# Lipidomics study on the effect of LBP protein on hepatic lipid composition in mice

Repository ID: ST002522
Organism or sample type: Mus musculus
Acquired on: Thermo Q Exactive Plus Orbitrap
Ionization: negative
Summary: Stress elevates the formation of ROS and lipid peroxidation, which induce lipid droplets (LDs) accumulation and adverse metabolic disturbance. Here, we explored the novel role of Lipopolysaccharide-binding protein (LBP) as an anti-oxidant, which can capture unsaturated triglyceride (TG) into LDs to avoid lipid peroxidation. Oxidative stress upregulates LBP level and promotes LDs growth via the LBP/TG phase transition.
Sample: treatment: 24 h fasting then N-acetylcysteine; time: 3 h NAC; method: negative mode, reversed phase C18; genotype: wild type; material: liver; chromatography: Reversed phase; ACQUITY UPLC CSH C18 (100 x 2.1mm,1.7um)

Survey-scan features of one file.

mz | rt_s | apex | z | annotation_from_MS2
761.583 | 542 | 2.0e6 | 1 |
764.524 | 543 | 9.8e7 | 1 |
911.567 | 543 | 3.9e6 | 1 | PI 40:5, C49H85O13P [M-H]-
231.931 | 543 | 1.7e6 | - |
832.511 | 543 | 1.4e6 | 1 | C44H76NNaO10P-
840.577 | 543 | 1.3e6 | 1 |
862.597 | 543 | 1.2e6 | 1 | C48H84NO7P [M+HCOO]-
776.523 | 543 | 1.0e6 | 1 |
887.566 | 544 | 5.2e7 | 1 | PI 38:3, C47H85O13P [M-H]-
774.538 | 544 | 8.8e6 | 1 |
852.576 | 545 | 5.3e7 | 1 | PC 38:5, C46H82NO8P [M+HCOO]-
791.541 | 545 | 3.7e6 | 1 |
797.604 | 547 | 2.1e6 | 1 |
810.566 | 548 | 1.0e7 | 1 | C44H80NO7P [M+HCOO]-
786.530 | 548 | 1.9e6 | 1 | PS 36:2, C42H78NO10P [M-H]-
904.610 | 548 | 1.1e6 | - | C50H86NO8P [M+HCOO]-
1530.090 | 548 | 9.6e5 | 1 |
746.513 | 549 | 2.3e8 | 1 |
714.508 | 549 | 8.7e7 | 1 |
899.566 | 549 | 5.2e6 | 1 | PI 39:4, C48H85O13P [M-H]-
1494.034 | 549 | 2.7e6 | 1 |
790.562 | 549 | 2.5e6 | 1 |
1462.027 | 549 | 2.3e6 | 1 |
814.501 | 549 | 1.9e6 | 1 |
836.582 | 551 | 9.2e6 | 1 |
575.539 | 552 | 7.3e6 | 1 |
776.524 | 553 | 2.4e7 | 1 | PE 39:6, C44H76NO8P [M-H]-
840.577 | 553 | 9.6e6 | 1 |
772.529 | 555 | 7.0e7 | 1 | C45H75NO7P-
568.495 | 555 | 4.2e6 | 1 | C34H66NO5-
866.593 | 555 | 1.4e6 | 1 | PC 39:5, C47H84NO8P [M+HCOO]-
740.524 | 556 | 6.1e7 | 1 | PE 36:3, C41H76NO8P [M-H]-
761.535 | 558 | 1.6e6 | - | PG 35:1, C41H79O10P [M-H]-
812.582 | 560 | 4.5e6 | 1 | C44H82NO7P [M+HCOO]-
799.550 | 560 | 1.2e6 | 1 | PG 38:3, C44H81O10P [M-H]-
786.566 | 562 | 8.8e6 | 1 | C43H81NO9P-
749.532 | 562 | 5.7e6 | 1 |
598.506 | 562 | 9.7e5 | 1 |
913.582 | 563 | 6.3e6 | 1 | PI 40:4, C49H87O13P [M-H]-
838.597 | 563 | 5.2e6 | 1 | C46H84NO7P [M+HCOO]-
